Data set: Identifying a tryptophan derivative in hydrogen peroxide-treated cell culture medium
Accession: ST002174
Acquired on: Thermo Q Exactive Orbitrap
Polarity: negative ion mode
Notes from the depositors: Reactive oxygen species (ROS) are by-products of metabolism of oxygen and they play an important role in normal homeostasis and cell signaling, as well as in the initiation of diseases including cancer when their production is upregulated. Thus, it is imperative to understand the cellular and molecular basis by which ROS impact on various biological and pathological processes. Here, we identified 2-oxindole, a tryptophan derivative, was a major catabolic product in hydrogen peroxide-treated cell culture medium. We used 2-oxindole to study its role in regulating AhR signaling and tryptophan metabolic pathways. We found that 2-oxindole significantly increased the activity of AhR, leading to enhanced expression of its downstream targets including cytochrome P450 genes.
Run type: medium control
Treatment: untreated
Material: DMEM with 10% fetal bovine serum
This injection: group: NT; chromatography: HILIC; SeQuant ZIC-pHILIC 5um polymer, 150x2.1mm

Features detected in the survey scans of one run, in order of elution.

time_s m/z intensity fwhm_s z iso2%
1539 134.9149 1.5e5 35 - -
1539 282.8876 1.2e5 22 - -
1539 160.9109 7.8e4 17 - -
1539 96.9879 6.7e4 9 - -
1539 93.0178 6.4e4 7 - -
1539 322.8416 5.7e4 20 - -
1539 520.7570 3.7e4 18 - -
1539 296.8495 3.3e4 18 - -
1539 174.9143 2.6e4 21 - -
1539 188.9022 2.5e4 24 - -
1541 400.8161 9.3e4 16 - -
1541 414.7662 6.0e4 16 - -
1541 236.7937 5.5e4 16 - -
1541 115.9745 5.5e4 24 - -
1541 210.9257 5.4e4 41 - -
1541 458.7564 4.8e4 18 - -
1541 538.7286 4.5e4 16 - -
1541 95.9672 4.4e4 18 - -
1541 198.8530 3.8e4 15 - -
1541 159.9644 3.8e4 21 - -
1541 276.8949 3.0e4 23 - -
1541 72.9571 2.7e4 18 - -
1541 161.9565 2.5e4 20 - -
1541 261.9090 2.5e4 16 - -
1541 293.8310 2.2e4 17 - -
1542 376.7716 1.3e5 16 - -
1542 194.9073 1.2e5 23 - -
1542 238.8848 1.2e5 25 - -
1542 210.8813 1.1e5 16 - -
1542 430.7399 8.0e4 14 - -
1542 190.8817 5.9e4 23 - -
1542 360.7978 5.6e4 21 - -
1542 100.9635 5.2e4 24 - -
1542 98.9657 3.8e4 21 - -
1542 598.7318 3.6e4 12 - -
1542 96.9837 3.4e4 18 - -
1542 150.9461 3.2e4 27 - -
1542 422.7980 3.0e4 20 - -
1542 134.9245 2.2e4 30 - -
1544 117.9617 1.7e5 27 - -
1544 240.8571 1.1e5 16 - -
1544 360.8622 8.4e4 16 - -
1544 194.9486 7.8e4 34 - -
1544 474.7302 7.5e4 16 - -
1544 172.9251 6.9e4 18 - -
1544 382.8443 6.0e4 16 - -
1544 218.9135 5.1e4 16 - -
1544 340.8301 4.6e4 19 - -
1544 179.9288 4.6e4 18 - -
1544 476.7280 3.7e4 13 - -
1544 432.7379 3.5e4 19 - -
1544 272.8282 3.4e4 20 - -
1544 258.8843 3.3e4 24 - -
1544 134.9690 2.9e4 20 - -
1544 256.8697 2.6e4 13 - -
1544 370.8052 2.6e4 19 - -
1544 514.6843 2.5e4 9 - -
1544 123.9795 2.2e4 20 - -
1544 190.8911 2.1e4 21 - -
1545 420.8001 1.2e5 19 - -
1545 254.8714 1.1e5 16 - -
1545 262.9037 9.8e4 20 - -
1545 536.7311 9.3e4 16 - -
1545 498.7748 7.6e4 14 - -
1545 512.6863 5.8e4 16 - -
1545 636.6880 4.7e4 14 - -
1545 94.9961 4.7e4 59 - -
1545 496.7122 4.3e4 22 - -
1545 138.9905 3.6e4 19 - -
1545 240.8829 3.5e4 24 - -
1545 202.9009 2.6e4 18 - -
1545 500.7733 2.5e4 14 - -
1545 256.8607 2.4e4 28 - -
1545 296.8238 2.3e4 14 - -
1545 212.8794 2.3e4 18 - -
1545 392.7753 2.2e4 20 - -
1545 182.9096 2.2e4 20 - -
1545 232.8924 2.2e4 23 - -
1545 574.6869 2.2e4 18 - -
1546 74.9667 1.4e5 24 - -
1546 119.0005 1.1e5 18 - -
1546 294.8515 7.3e4 21 - -
1546 336.8090 6.5e4 21 - -
1546 242.8947 4.7e4 16 - -
1546 270.8486 2.6e4 21 - -
1546 638.6858 2.3e4 15 - -
1547 254.8626 1.8e5 27 - -
1547 232.9049 7.1e4 24 - -
1547 212.9055 5.4e4 24 - -
1547 183.9646 5.0e4 27 - -
1547 340.8138 4.0e4 16 - -
1547 314.8509 3.1e4 19 - -
1547 144.9534 2.7e4 20 - -
1547 91.0289 2.7e4 10 - -
1549 116.9360 1.4e5 11 - -
1549 83.0240 1.3e5 60 - -
1549 160.9123 6.2e4 11 - -
1549 158.9363 5.7e4 37 - -
1549 94.9631 4.6e4 17 - -
1549 376.7972 3.7e4 17 - -
